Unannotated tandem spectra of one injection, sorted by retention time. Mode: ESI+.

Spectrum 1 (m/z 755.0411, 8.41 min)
#mass/charge | intensity
117.0905 | 28
175.1320 | 21
273.1877 | 23
302.2097 | 21
447.3052 | 24
505.3374 | 33
563.3771 | 27
679.4404 | 24
753.5195 | 23
755.0441 | 100

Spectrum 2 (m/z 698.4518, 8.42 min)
#mass/charge | intensity
87.0417 | 4
200.1201 | 3
226.9503 | 2
337.1037 | 3
695.4183 | 2
695.4797 | 3
695.5460 | 2
695.9747 | 7
696.4786 | 15
698.4510 | 100

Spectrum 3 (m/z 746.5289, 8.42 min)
#mass/charge | intensity
115.0741 | 16
117.0901 | 18
186.1212 | 19
215.1386 | 16
244.1623 | 25
302.2098 | 18
505.3418 | 17
563.3674 | 14
621.4193 | 15
744.8427 | 100

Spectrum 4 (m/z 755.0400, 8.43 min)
#mass/charge | intensity
117.0897 | 26
244.1644 | 54
389.2532 | 31
447.2827 | 32
505.3434 | 47
751.3090 | 26
751.4221 | 42
752.5459 | 26
753.5109 | 41
755.0427 | 100

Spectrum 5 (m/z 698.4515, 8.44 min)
#mass/charge | intensity
87.0429 | 6
200.1223 | 2
313.1885 | 2
675.4466 | 3
675.9580 | 3
676.4574 | 2
695.5192 | 2
695.9783 | 12
696.4720 | 9
698.4513 | 100

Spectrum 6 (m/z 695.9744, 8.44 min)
#mass/charge | intensity
87.0448 | 65
203.1298 | 18
226.9525 | 22
229.1410 | 16
649.4116 | 25
675.9433 | 33
692.5093 | 23
693.4915 | 17
694.0547 | 17
695.9710 | 100

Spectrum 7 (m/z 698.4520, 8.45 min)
#mass/charge | intensity
87.0449 | 5
203.1279 | 5
258.1637 | 2
675.4473 | 3
675.9531 | 3
695.4666 | 2
695.5105 | 2
695.9742 | 16
696.4797 | 6
698.4519 | 100

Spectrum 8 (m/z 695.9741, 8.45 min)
#mass/charge | intensity
87.0435 | 99
200.1200 | 25
261.1669 | 22
337.0992 | 20
675.9468 | 27
693.4058 | 24
693.5090 | 61
694.0208 | 19
694.3430 | 17
695.9736 | 100

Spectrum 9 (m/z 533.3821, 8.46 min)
#mass/charge | intensity
147.0390 | 5
158.9624 | 2
203.0989 | 3
226.9532 | 9
407.2993 | 2
463.3409 | 2
530.8513 | 3
531.3120 | 2
531.3840 | 12
533.3815 | 100

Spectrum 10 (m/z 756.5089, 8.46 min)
#mass/charge | intensity
175.1295 | 6
215.1418 | 4
226.9546 | 7
365.1360 | 4
505.3441 | 5
601.4396 | 4
753.5479 | 7
754.0377 | 9
754.5121 | 8
756.5124 | 100

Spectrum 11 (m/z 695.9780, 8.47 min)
#mass/charge | intensity
87.0448 | 48
204.1294 | 22
226.9506 | 38
675.4442 | 61
675.9600 | 23
693.4678 | 59
693.5236 | 100
693.6801 | 35
694.4443 | 23
695.9688 | 90

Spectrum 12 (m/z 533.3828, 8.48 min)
#mass/charge | intensity
128.1046 | 6
156.1368 | 6
158.9607 | 5
165.0910 | 5
226.9512 | 4
530.3405 | 5
531.3049 | 6
531.3521 | 16
531.4199 | 5
533.3801 | 100

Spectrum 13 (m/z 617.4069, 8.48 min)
#mass/charge | intensity
99.0824 | 3
173.0991 | 3
185.8810 | 3
589.5404 | 3
591.3683 | 3
594.3802 | 4
615.4416 | 9
615.5165 | 4
615.6039 | 4
617.4094 | 100

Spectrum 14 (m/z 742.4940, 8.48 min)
#mass/charge | intensity
87.0461 | 11
117.0909 | 11
175.1288 | 8
186.1247 | 14
540.8731 | 8
738.5475 | 10
739.4854 | 10
739.5609 | 11
740.5153 | 13
742.4985 | 100

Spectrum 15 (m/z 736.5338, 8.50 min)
#mass/charge | intensity
175.1363 | 5
226.9505 | 8
248.1608 | 5
282.2790 | 14
554.5117 | 7
555.5173 | 9
572.5275 | 37
573.5170 | 15
733.5054 | 6
736.5382 | 100

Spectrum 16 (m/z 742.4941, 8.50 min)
#mass/charge | intensity
226.9514 | 9
503.3241 | 7
505.3423 | 5
719.4877 | 8
738.5302 | 12
739.5415 | 16
740.0183 | 11
740.5118 | 7
740.5707 | 6
742.4965 | 100

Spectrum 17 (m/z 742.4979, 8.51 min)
#mass/charge | intensity
533.5185 | 5
642.9359 | 6
690.9757 | 6
719.4943 | 11
732.5114 | 6
738.5420 | 5
739.1993 | 7
739.5358 | 13
740.4343 | 6
742.4919 | 100

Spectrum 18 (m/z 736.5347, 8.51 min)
#mass/charge | intensity
175.1340 | 12
252.2714 | 10
282.2862 | 11
325.2311 | 10
554.5189 | 17
555.5158 | 14
572.5333 | 27
573.5304 | 10
734.5164 | 11
736.5327 | 100

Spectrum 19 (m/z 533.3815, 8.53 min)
#mass/charge | intensity
90.9770 | 2
156.1403 | 2
173.8208 | 2
226.9515 | 3
273.1382 | 1
358.9465 | 1
514.5362 | 1
530.3447 | 3
531.3701 | 7
533.3801 | 100

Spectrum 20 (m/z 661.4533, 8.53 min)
#mass/charge | intensity
157.1196 | 4
177.1235 | 4
184.8947 | 4
233.0799 | 4
252.8760 | 3
320.8594 | 4
658.4550 | 4
658.9697 | 6
659.4408 | 9
661.4523 | 100

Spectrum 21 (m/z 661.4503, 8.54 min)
#mass/charge | intensity
81.0300 | 2
99.0801 | 5
226.9553 | 2
293.1954 | 3
429.2880 | 2
524.8381 | 3
658.4603 | 4
658.9710 | 4
659.4803 | 9
661.4514 | 100

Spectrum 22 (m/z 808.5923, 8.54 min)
#mass/charge | intensity
184.8907 | 6
226.9575 | 3
736.5197 | 6
737.5403 | 8
804.5154 | 3
805.5536 | 8
805.6107 | 3
806.5752 | 12
806.8622 | 3
808.5922 | 100

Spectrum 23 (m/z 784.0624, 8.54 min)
#mass/charge | intensity
117.0918 | 25
215.1418 | 20
226.9529 | 21
337.1122 | 20
389.2509 | 18
447.2979 | 21
505.3268 | 17
750.5891 | 39
780.4708 | 43
784.0627 | 100

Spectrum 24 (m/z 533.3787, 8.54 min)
#mass/charge | intensity
226.9491 | 5
228.9553 | 6
233.1256 | 5
473.3643 | 5
519.3629 | 6
531.3117 | 6
531.3738 | 34
531.4551 | 4
531.7714 | 4
533.3819 | 100

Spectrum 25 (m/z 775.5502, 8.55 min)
#mass/charge | intensity
115.0744 | 32
117.0919 | 52
175.1326 | 100
186.1232 | 62
215.1505 | 33
244.1649 | 95
273.1845 | 46
302.2080 | 46
447.2918 | 33
563.3813 | 33

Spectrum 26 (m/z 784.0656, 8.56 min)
#mass/charge | intensity
117.0911 | 45
175.1334 | 26
302.2092 | 21
389.2554 | 25
505.3317 | 37
621.4186 | 22
780.4534 | 22
781.4755 | 23
781.5858 | 22
784.0618 | 100

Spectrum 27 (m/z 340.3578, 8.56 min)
#mass/charge | intensity
85.1042 | 3
88.0774 | 4
97.0590 | 3
107.0853 | 3
128.1068 | 4
135.0030 | 3
303.3673 | 4
338.1078 | 31
338.3393 | 12
340.3594 | 100

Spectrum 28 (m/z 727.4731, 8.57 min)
#mass/charge | intensity
87.0444 | 4
203.1290 | 2
704.4763 | 2
704.9753 | 2
724.4868 | 2
724.5394 | 2
724.9960 | 12
725.1440 | 2
725.4943 | 16
727.4736 | 100

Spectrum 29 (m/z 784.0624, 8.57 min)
#mass/charge | intensity
117.0911 | 35
233.1735 | 31
447.2944 | 41
505.3350 | 38
563.3774 | 32
621.4136 | 57
737.5015 | 36
780.4671 | 41
781.5763 | 44
784.0738 | 100

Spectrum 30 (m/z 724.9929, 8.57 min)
#mass/charge | intensity
87.0432 | 43
184.8867 | 21
337.0952 | 18
704.4766 | 29
704.9706 | 64
705.4626 | 32
721.4738 | 24
721.5117 | 26
722.4735 | 32
724.9918 | 100

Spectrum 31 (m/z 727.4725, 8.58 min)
#mass/charge | intensity
87.0450 | 5
145.0850 | 2
184.8857 | 1
226.9508 | 1
229.1396 | 2
704.4590 | 2
704.9599 | 3
724.9940 | 12
725.4967 | 9
727.4716 | 100

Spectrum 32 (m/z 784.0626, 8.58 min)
#mass/charge | intensity
117.0924 | 38
244.1647 | 42
389.2502 | 46
447.2921 | 35
505.3352 | 47
563.3752 | 43
621.4152 | 39
780.4529 | 52
781.4655 | 36
784.0618 | 100

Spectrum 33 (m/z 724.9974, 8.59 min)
#mass/charge | intensity
87.0437 | 59
229.1393 | 14
388.8518 | 14
591.2828 | 14
704.4663 | 41
704.9730 | 17
721.5141 | 31
722.5142 | 35
723.4962 | 31
724.9957 | 100

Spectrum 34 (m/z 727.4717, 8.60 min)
#mass/charge | intensity
87.0429 | 6
175.1324 | 2
337.1097 | 2
592.8113 | 2
704.4677 | 4
705.4803 | 2
724.9930 | 13
725.1441 | 2
725.4949 | 11
727.4750 | 100

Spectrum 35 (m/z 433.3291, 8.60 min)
#mass/charge | intensity
90.9755 | 39
149.0587 | 19
158.9658 | 18
226.9198 | 10
226.9514 | 45
320.8572 | 9
337.1046 | 7
365.1371 | 11
431.1902 | 6
433.3266 | 100

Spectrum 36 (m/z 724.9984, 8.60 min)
#mass/charge | intensity
87.0447 | 35
203.1251 | 14
337.1023 | 29
573.3777 | 17
704.4847 | 56
704.9800 | 13
721.4973 | 18
722.4775 | 28
722.5199 | 41
725.0008 | 100

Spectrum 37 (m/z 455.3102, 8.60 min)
#mass/charge | intensity
129.0840 | 6
144.1735 | 7
169.0199 | 5
170.0121 | 6
171.0376 | 6
252.8765 | 7
320.8432 | 6
329.2410 | 100
330.2445 | 19
453.2686 | 10

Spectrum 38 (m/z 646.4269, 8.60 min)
#mass/charge | intensity
184.8940 | 7
226.9472 | 6
337.1059 | 20
361.2002 | 6
585.4111 | 6
643.4484 | 11
643.5178 | 6
643.9455 | 9
644.4641 | 7
646.4293 | 100

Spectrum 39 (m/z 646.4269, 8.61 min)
#mass/charge | intensity
99.0766 | 4
157.1229 | 5
206.1448 | 4
337.1050 | 27
643.3511 | 7
643.4359 | 5
643.5013 | 4
643.9491 | 12
644.4484 | 8
646.4301 | 100

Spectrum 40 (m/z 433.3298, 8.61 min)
#mass/charge | intensity
90.9739 | 17
158.9644 | 16
184.8884 | 13
197.0165 | 10
226.9513 | 100
259.2034 | 9
320.8591 | 14
365.1374 | 19
431.3254 | 10
433.3261 | 94

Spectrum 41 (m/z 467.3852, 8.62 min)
#mass/charge | intensity
143.0608 | 8
151.0815 | 12
179.1035 | 8
182.0935 | 10
284.8154 | 17
353.7982 | 7
408.3757 | 8
465.2624 | 9
465.3669 | 70
467.3820 | 100

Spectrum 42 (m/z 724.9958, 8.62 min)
#mass/charge | intensity
75.9828 | 25
87.0440 | 52
685.4548 | 38
704.4709 | 79
704.9607 | 44
705.4785 | 36
721.4881 | 41
721.5823 | 26
722.4796 | 46
724.9951 | 100

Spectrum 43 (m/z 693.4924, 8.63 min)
#mass/charge | intensity
226.9445 | 10
337.1008 | 8
409.2147 | 8
483.4040 | 10
505.3831 | 8
690.4072 | 10
690.4695 | 20
690.9797 | 17
691.4728 | 49
693.4912 | 100

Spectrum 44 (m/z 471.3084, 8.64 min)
#mass/charge | intensity
93.0658 | 29
252.8706 | 28
268.9384 | 23
275.1922 | 28
337.1064 | 43
395.3682 | 26
402.9931 | 30
419.3944 | 25
468.3897 | 100
469.3758 | 53

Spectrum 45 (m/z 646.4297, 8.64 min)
#mass/charge | intensity
199.1464 | 4
206.1402 | 7
337.1024 | 35
477.3545 | 8
506.5571 | 4
583.3959 | 4
643.3597 | 6
643.4588 | 11
644.4479 | 15
646.4271 | 100

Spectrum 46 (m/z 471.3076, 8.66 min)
#mass/charge | intensity
83.0855 | 5
107.9648 | 5
143.0728 | 4
197.0655 | 5
429.2798 | 5
455.3791 | 5
468.3942 | 15
469.3228 | 10
469.3788 | 10
471.3093 | 100

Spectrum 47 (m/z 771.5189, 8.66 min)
#mass/charge | intensity
117.0903 | 9
226.9543 | 10
447.2951 | 5
745.1885 | 5
745.8438 | 6
748.5196 | 5
749.0050 | 8
769.0359 | 9
769.5462 | 7
771.5177 | 100

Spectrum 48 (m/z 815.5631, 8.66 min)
#mass/charge | intensity
337.1102 | 4
360.2490 | 4
471.3159 | 4
786.5453 | 6
811.4676 | 4
812.5491 | 5
813.1052 | 4
813.4969 | 4
813.5599 | 10
815.5624 | 100

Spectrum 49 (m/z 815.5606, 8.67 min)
#mass/charge | intensity
117.0907 | 4
226.9521 | 3
365.1364 | 3
471.3402 | 3
787.0529 | 3
811.4874 | 5
812.5677 | 2
813.0814 | 5
813.5801 | 7
815.5608 | 100

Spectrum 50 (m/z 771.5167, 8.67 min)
#mass/charge | intensity
87.0441 | 4
200.9497 | 4
226.9504 | 3
744.8411 | 4
745.1795 | 9
748.5093 | 6
749.0168 | 6
769.0339 | 11
769.5591 | 8
771.5192 | 100

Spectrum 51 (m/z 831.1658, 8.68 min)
#mass/charge | intensity
226.9493 | 28
293.1355 | 19
368.2513 | 18
827.5421 | 24
827.6077 | 27
828.1141 | 20
828.6169 | 42
829.1470 | 20
829.5184 | 36
831.1618 | 100

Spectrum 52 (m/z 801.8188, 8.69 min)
#mass/charge | intensity
117.0890 | 12
186.1225 | 10
226.9502 | 15
273.1868 | 9
798.5093 | 12
799.5193 | 7
799.5620 | 6
799.8357 | 13
800.1666 | 23
801.8214 | 100

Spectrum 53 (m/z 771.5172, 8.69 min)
#mass/charge | intensity
87.0460 | 13
226.9545 | 6
338.1124 | 6
745.1781 | 8
745.8510 | 6
748.5203 | 6
768.0396 | 8
768.5630 | 7
769.5249 | 19
771.5172 | 100

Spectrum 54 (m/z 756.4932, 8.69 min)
#mass/charge | intensity
87.0448 | 9
200.1245 | 5
337.1052 | 23
338.1109 | 5
727.4752 | 3
733.4824 | 3
733.9991 | 4
754.0135 | 14
754.5153 | 9
756.4944 | 100

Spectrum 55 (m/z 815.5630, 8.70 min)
#mass/charge | intensity
117.0902 | 1
175.1316 | 1
186.1270 | 1
355.0226 | 1
497.3254 | 1
498.3253 | 1
812.5638 | 1
813.0839 | 7
813.5844 | 6
815.5626 | 100

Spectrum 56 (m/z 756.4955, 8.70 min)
#mass/charge | intensity
87.0437 | 11
337.1039 | 16
338.1104 | 4
733.4877 | 5
733.9943 | 4
734.4947 | 3
753.5538 | 4
754.0171 | 10
754.5228 | 13
756.4957 | 100

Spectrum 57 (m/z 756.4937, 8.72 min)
#mass/charge | intensity
87.0444 | 8
337.1071 | 10
338.1067 | 2
733.4955 | 3
733.9977 | 3
752.5531 | 2
754.0173 | 9
754.5154 | 7
754.5600 | 2
756.4972 | 100

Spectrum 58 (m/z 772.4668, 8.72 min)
#mass/charge | intensity
133.0878 | 5
166.0883 | 5
226.9491 | 14
317.1700 | 4
362.9236 | 4
769.4948 | 7
769.5449 | 5
770.5012 | 22
770.8149 | 19
772.4692 | 100

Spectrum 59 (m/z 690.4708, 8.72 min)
#mass/charge | intensity
99.0839 | 3
101.0936 | 3
184.8917 | 3
216.9232 | 3
258.1368 | 4
397.3001 | 3
687.4993 | 4
687.9854 | 3
688.4590 | 5
690.4739 | 100

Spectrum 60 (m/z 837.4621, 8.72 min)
#mass/charge | intensity
226.9510 | 5
535.2903 | 4
579.2774 | 7
669.2673 | 5
756.4979 | 3
781.3958 | 11
834.5434 | 4
835.4793 | 13
835.5864 | 6
837.4648 | 100

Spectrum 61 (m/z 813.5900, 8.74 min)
#mass/charge | intensity
273.1949 | 26
337.1042 | 21
447.2980 | 19
505.3388 | 27
621.4209 | 24
679.4579 | 21
737.4904 | 17
750.5570 | 18
757.4623 | 22
813.5879 | 100

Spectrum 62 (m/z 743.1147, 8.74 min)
#mass/charge | intensity
87.0436 | 6
200.1210 | 3
735.7832 | 3
739.5400 | 8
740.1563 | 3
740.5592 | 5
741.1334 | 17
741.4653 | 19
741.5883 | 6
743.1165 | 100

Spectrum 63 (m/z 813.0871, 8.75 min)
#mass/charge | intensity
117.0894 | 37
157.1181 | 23
175.1355 | 30
447.2919 | 28
505.3369 | 43
621.4197 | 37
679.4539 | 41
737.5114 | 38
795.5414 | 23
813.0826 | 100

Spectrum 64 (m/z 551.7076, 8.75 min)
#mass/charge | intensity
133.1065 | 3
157.1102 | 3
186.1270 | 5
203.0942 | 3
298.3499 | 3
299.1614 | 9
519.0190 | 3
548.3766 | 3
549.4286 | 6
551.7039 | 100

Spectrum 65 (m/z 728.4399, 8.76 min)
#mass/charge | intensity
276.2700 | 5
337.1045 | 4
685.4270 | 6
710.5717 | 5
725.4576 | 7
725.4880 | 7
725.9897 | 5
726.4543 | 19
726.7934 | 21
728.4415 | 100

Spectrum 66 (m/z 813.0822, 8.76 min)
#mass/charge | intensity
99.0801 | 19
117.0920 | 18
447.2992 | 26
505.3353 | 20
563.3729 | 22
621.4247 | 22
679.4465 | 17
737.5013 | 17
795.5465 | 17
813.0815 | 100

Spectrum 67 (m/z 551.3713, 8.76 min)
#mass/charge | intensity
99.0797 | 4
150.1286 | 5
186.1232 | 5
298.3427 | 3
299.1644 | 6
530.4851 | 4
548.3688 | 4
548.4219 | 6
549.4061 | 11
551.3719 | 100

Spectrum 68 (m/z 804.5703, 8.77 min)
#mass/charge | intensity
99.0794 | 39
117.0912 | 100
175.1321 | 46
186.1225 | 41
215.1423 | 54
244.1663 | 87
273.1897 | 39
302.2136 | 47
505.3328 | 49
563.3743 | 43

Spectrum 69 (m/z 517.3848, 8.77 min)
#mass/charge | intensity
184.8891 | 2
195.1389 | 3
233.1146 | 35
234.1154 | 5
235.1003 | 3
235.1281 | 10
251.1270 | 2
515.3627 | 15
515.4312 | 3
517.3863 | 100

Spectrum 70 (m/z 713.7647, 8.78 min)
#mass/charge | intensity
195.1398 | 4
365.1319 | 4
412.3029 | 5
414.2913 | 9
416.3100 | 6
711.5349 | 5
711.7842 | 5
712.0880 | 5
712.1308 | 6
713.7650 | 100

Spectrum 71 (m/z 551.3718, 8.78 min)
#mass/charge | intensity
186.1226 | 5
229.1578 | 2
261.1017 | 3
271.2066 | 4
300.1565 | 3
389.2545 | 3
429.9425 | 4
548.3881 | 3
549.3986 | 7
551.3716 | 100

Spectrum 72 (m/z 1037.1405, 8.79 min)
#mass/charge | intensity
133.0870 | 3
222.1452 | 2
226.9466 | 4
699.1132 | 3
965.5530 | 3
967.7645 | 3
1034.1680 | 6
1034.6324 | 3
1035.1694 | 3
1037.1407 | 100

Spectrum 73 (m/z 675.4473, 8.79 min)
#mass/charge | intensity
215.1613 | 4
226.9518 | 5
337.1092 | 7
365.1387 | 15
417.2278 | 6
652.4423 | 5
672.4677 | 4
672.5095 | 4
673.4681 | 14
675.4478 | 100

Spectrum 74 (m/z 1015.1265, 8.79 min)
#mass/charge | intensity
191.1051 | 2
458.6740 | 2
517.3914 | 4
1010.6790 | 2
1011.6927 | 2
1012.0239 | 3
1012.1425 | 10
1012.6385 | 7
1013.1437 | 4
1015.1252 | 100

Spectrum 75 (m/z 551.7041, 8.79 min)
#mass/charge | intensity
142.9382 | 2
229.1557 | 2
253.2016 | 3
265.1356 | 3
298.3430 | 5
302.2081 | 3
389.2567 | 3
533.6082 | 2
549.4417 | 7
551.7045 | 100

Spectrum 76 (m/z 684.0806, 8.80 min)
#mass/charge | intensity
249.1096 | 3
289.1708 | 2
293.1377 | 6
366.1323 | 2
517.3895 | 4
669.3766 | 4
681.1208 | 3
681.4587 | 5
682.4303 | 11
684.0794 | 100

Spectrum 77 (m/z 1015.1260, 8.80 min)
#mass/charge | intensity
226.9496 | 2
517.3430 | 2
517.3877 | 5
518.3958 | 3
519.4039 | 5
557.4149 | 3
1012.1398 | 6
1012.6464 | 5
1013.1409 | 6
1015.1237 | 100

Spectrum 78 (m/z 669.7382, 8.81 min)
#mass/charge | intensity
149.0968 | 5
226.9541 | 5
293.1406 | 3
309.1708 | 3
517.9590 | 4
666.4452 | 4
666.7142 | 5
667.7527 | 11
668.0815 | 6
669.7382 | 100

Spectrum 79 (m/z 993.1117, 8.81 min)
#mass/charge | intensity
149.0958 | 5
177.1130 | 2
558.4229 | 2
727.9407 | 2
738.5566 | 2
854.6472 | 2
990.1222 | 5
990.6466 | 6
991.1451 | 4
993.1108 | 100

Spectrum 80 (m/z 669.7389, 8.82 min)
#mass/charge | intensity
149.0954 | 4
249.1107 | 4
293.1442 | 3
323.8451 | 4
353.2027 | 4
662.0785 | 4
666.7778 | 3
667.7518 | 3
668.0741 | 7
669.7379 | 100

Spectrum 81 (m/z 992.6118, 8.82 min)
#mass/charge | intensity
226.9543 | 3
705.3986 | 3
727.4144 | 2
854.6411 | 7
859.4614 | 3
859.9706 | 2
989.1749 | 2
990.1367 | 10
990.6409 | 9
992.6114 | 100

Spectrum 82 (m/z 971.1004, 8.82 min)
#mass/charge | intensity
133.0878 | 2
144.0788 | 1
149.0984 | 2
557.4094 | 2
838.4608 | 2
967.6448 | 2
968.1119 | 11
968.6206 | 11
969.1241 | 5
971.0988 | 100

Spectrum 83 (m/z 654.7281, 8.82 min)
#mass/charge | intensity
133.0832 | 3
177.1116 | 3
337.1058 | 34
338.1068 | 9
339.1139 | 3
625.3361 | 5
652.4841 | 3
653.0560 | 6
653.1013 | 4
654.7268 | 100

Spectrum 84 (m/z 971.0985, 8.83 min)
#mass/charge | intensity
149.0946 | 1
226.9533 | 2
513.3901 | 1
837.4472 | 1
837.9379 | 1
967.6257 | 2
968.1254 | 12
968.6215 | 14
969.1268 | 7
971.0977 | 100

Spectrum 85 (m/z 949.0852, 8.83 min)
#mass/charge | intensity
149.0974 | 1
513.4061 | 1
557.4173 | 2
683.3906 | 1
815.4408 | 3
815.9279 | 2
946.1068 | 9
946.6100 | 7
947.1043 | 4
949.0852 | 100

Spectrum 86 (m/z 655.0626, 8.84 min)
#mass/charge | intensity
149.0962 | 4
188.1040 | 4
226.9550 | 5
293.1328 | 4
337.1097 | 9
338.1064 | 9
648.3557 | 4
653.0793 | 6
653.4180 | 8
655.0651 | 100

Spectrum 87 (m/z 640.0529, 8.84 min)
#mass/charge | intensity
133.0853 | 3
144.0761 | 3
226.9496 | 3
249.1066 | 3
325.1975 | 2
365.1324 | 2
488.5936 | 2
513.3996 | 4
638.4006 | 11
640.0539 | 100

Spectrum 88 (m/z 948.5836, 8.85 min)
#mass/charge | intensity
149.0962 | 2
166.0905 | 1
557.4108 | 1
683.3812 | 1
815.4396 | 3
815.9343 | 2
944.6098 | 1
946.1085 | 13
946.6057 | 15
948.5849 | 100

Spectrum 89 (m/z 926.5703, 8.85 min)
#mass/charge | intensity
133.0849 | 2
149.0958 | 2
790.0019 | 2
793.4219 | 3
793.9210 | 2
922.0099 | 9
923.0095 | 6
924.0910 | 11
924.5978 | 12
926.5709 | 100

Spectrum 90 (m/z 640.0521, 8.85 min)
#mass/charge | intensity
149.0969 | 4
249.1105 | 5
254.1448 | 3
353.1957 | 3
603.3301 | 4
625.3560 | 3
632.7331 | 4
638.3798 | 4
638.4014 | 4
640.0529 | 100

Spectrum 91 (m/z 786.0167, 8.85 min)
#mass/charge | intensity
87.0444 | 7
733.9987 | 2
762.5126 | 6
763.0212 | 6
763.5190 | 3
763.8439 | 2
783.0356 | 8
783.5388 | 9
784.0480 | 2
786.0191 | 100

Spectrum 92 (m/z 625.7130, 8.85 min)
#mass/charge | intensity
149.0954 | 6
166.0897 | 4
188.0992 | 3
226.9554 | 3
249.1199 | 4
293.1372 | 3
603.8351 | 5
623.4429 | 3
623.7261 | 5
625.7133 | 100

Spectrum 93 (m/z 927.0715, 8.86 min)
#mass/charge | intensity
149.0969 | 1
557.4206 | 1
793.4189 | 2
793.9243 | 2
794.4294 | 1
923.0126 | 4
924.0934 | 12
924.5955 | 11
925.1001 | 7
927.0732 | 100

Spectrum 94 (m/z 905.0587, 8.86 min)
#mass/charge | intensity
133.0829 | 1
149.0955 | 1
639.3616 | 1
771.4109 | 4
771.9061 | 3
772.4068 | 1
902.0809 | 10
902.5812 | 11
903.0858 | 6
905.0587 | 100

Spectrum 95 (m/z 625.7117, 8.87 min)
#mass/charge | intensity
149.0978 | 7
165.0935 | 5
233.1542 | 4
265.1436 | 5
267.1693 | 4
513.3955 | 5
603.8284 | 6
623.4730 | 6
623.7227 | 4
625.7126 | 100

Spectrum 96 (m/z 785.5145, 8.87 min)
#mass/charge | intensity
87.0440 | 5
733.4817 | 3
740.0037 | 1
762.5103 | 7
763.0192 | 7
763.5078 | 1
781.5179 | 1
783.0349 | 11
783.5363 | 14
785.5170 | 100

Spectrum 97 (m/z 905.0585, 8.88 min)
#mass/charge | intensity
133.0861 | 1
149.0951 | 1
557.4169 | 1
771.4061 | 3
771.9082 | 1
772.4109 | 1
902.0783 | 11
902.5811 | 12
903.0856 | 6
905.0579 | 100

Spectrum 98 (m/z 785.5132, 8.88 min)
#mass/charge | intensity
87.0449 | 7
365.1318 | 2
719.5229 | 3
733.4886 | 2
762.5071 | 8
763.0079 | 3
763.5101 | 2
783.0383 | 10
783.5451 | 10
785.5159 | 100

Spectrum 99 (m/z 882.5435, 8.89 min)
#mass/charge | intensity
149.0965 | 1
557.4228 | 1
749.3940 | 2
749.8980 | 2
844.5869 | 1
845.0836 | 1
845.5861 | 1
880.0681 | 10
880.5706 | 12
882.5449 | 100

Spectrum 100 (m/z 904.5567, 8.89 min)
#mass/charge | intensity
144.0768 | 1
149.0961 | 2
249.1030 | 1
639.3615 | 1
771.4120 | 2
771.9099 | 2
901.6139 | 1
902.0800 | 7
902.5809 | 9
904.5570 | 100

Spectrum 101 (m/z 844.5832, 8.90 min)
#mass/charge | intensity
505.3275 | 1
621.4195 | 2
840.5093 | 2
840.8918 | 2
841.2449 | 1
841.5872 | 1
842.1128 | 4
842.6061 | 5
843.0753 | 1
844.5826 | 100

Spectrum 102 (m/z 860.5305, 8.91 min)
#mass/charge | intensity
149.0962 | 1
177.1109 | 1
595.3288 | 1
727.3831 | 2
727.8847 | 1
728.3876 | 1
849.5428 | 1
858.0541 | 11
858.5583 | 10
860.5316 | 100

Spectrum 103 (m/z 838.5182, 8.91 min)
#mass/charge | intensity
133.0849 | 1
149.0948 | 1
175.1277 | 1
557.4260 | 1
573.8194 | 1
705.3671 | 2
705.8721 | 2
836.0397 | 8
836.5456 | 9
838.5186 | 100

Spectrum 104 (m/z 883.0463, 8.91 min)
#mass/charge | intensity
149.0959 | 2
749.3913 | 3
749.8994 | 2
845.0792 | 6
845.5925 | 3
846.0753 | 2
880.0710 | 9
880.5704 | 11
881.0721 | 6
883.0478 | 100

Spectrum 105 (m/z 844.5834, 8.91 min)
#mass/charge | intensity
117.0899 | 2
447.2911 | 1
840.0266 | 2
840.5287 | 7
841.0314 | 3
841.5844 | 2
841.9075 | 1
842.0981 | 4
842.6033 | 3
844.5831 | 100

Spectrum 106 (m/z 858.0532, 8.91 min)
#mass/charge | intensity
89.0608 | 10
144.0770 | 13
149.0957 | 24
166.0896 | 11
557.4152 | 13
727.3772 | 24
727.8892 | 24
854.6329 | 39
855.6408 | 26
858.0550 | 100

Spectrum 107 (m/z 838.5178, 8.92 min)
#mass/charge | intensity
149.0964 | 1
513.3979 | 1
705.3698 | 2
705.8732 | 1
827.5344 | 1
836.0408 | 10
836.4507 | 1
836.5417 | 10
838.5192 | 100

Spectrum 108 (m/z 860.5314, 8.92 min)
#mass/charge | intensity
133.0856 | 1
149.0957 | 1
166.0898 | 1
557.4220 | 2
727.3837 | 4
727.8765 | 2
728.3914 | 1
858.0554 | 5
858.5562 | 9
860.5317 | 100

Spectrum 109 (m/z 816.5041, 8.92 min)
#mass/charge | intensity
89.0605 | 1
133.0853 | 1
149.0945 | 1
513.3900 | 1
557.4222 | 1
683.3555 | 3
683.8604 | 1
814.0287 | 10
814.5306 | 9
816.5062 | 100

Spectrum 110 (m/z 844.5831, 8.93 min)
#mass/charge | intensity
563.3782 | 1
795.5397 | 1
816.5081 | 3
840.0247 | 2
840.5245 | 6
841.0242 | 2
841.5904 | 1
842.1119 | 4
842.6057 | 5
844.5846 | 100

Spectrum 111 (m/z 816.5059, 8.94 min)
#mass/charge | intensity
149.0949 | 1
293.1405 | 1
557.4229 | 1
652.5892 | 1
683.3594 | 1
683.8597 | 1
805.5092 | 1
814.0286 | 12
814.5310 | 10
816.5062 | 100

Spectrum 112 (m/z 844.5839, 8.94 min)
#mass/charge | intensity
505.3373 | 2
816.5065 | 5
817.0092 | 4
817.5095 | 1
840.0282 | 1
840.5269 | 4
841.0254 | 1
842.1063 | 3
842.6085 | 4
844.5847 | 100

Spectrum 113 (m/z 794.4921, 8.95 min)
#mass/charge | intensity
133.0851 | 1
149.0954 | 1
557.4216 | 1
661.3438 | 1
661.8439 | 1
783.4995 | 1
784.0096 | 1
792.0159 | 12
792.5169 | 12
794.4926 | 100

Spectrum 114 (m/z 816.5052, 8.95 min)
#mass/charge | intensity
133.0856 | 1
149.0952 | 1
513.3891 | 1
557.4199 | 1
683.3577 | 2
683.8554 | 1
805.5211 | 1
814.0267 | 10
814.5296 | 11
816.5060 | 100

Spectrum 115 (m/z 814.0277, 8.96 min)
#mass/charge | intensity
133.0865 | 9
149.0954 | 25
166.0894 | 11
249.1136 | 7
293.1362 | 8
513.3881 | 9
683.3594 | 34
683.8566 | 12
811.5474 | 9
814.0270 | 100

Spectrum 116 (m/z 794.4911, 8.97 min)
#mass/charge | intensity
149.0970 | 1
166.0906 | 1
513.3931 | 1
557.4189 | 1
661.3425 | 1
661.8467 | 1
783.5076 | 1
792.0137 | 10
792.5155 | 10
794.4926 | 100

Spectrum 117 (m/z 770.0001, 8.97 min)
#mass/charge | intensity
133.0859 | 12
144.0776 | 10
149.0957 | 28
249.1113 | 11
507.2785 | 11
513.3938 | 11
557.4210 | 11
639.3295 | 21
761.9919 | 9
770.0027 | 100

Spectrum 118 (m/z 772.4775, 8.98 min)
#mass/charge | intensity
149.0959 | 1
513.3950 | 1
557.4189 | 1
639.3408 | 1
761.4926 | 1
761.9874 | 1
770.0002 | 11
770.5020 | 10
772.4780 | 100

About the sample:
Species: Homo sapiens
Acquired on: maXis
This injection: material: feces
Study: Danone fermentation study
Keywords: fecal, fermentation, fermented foods
Repository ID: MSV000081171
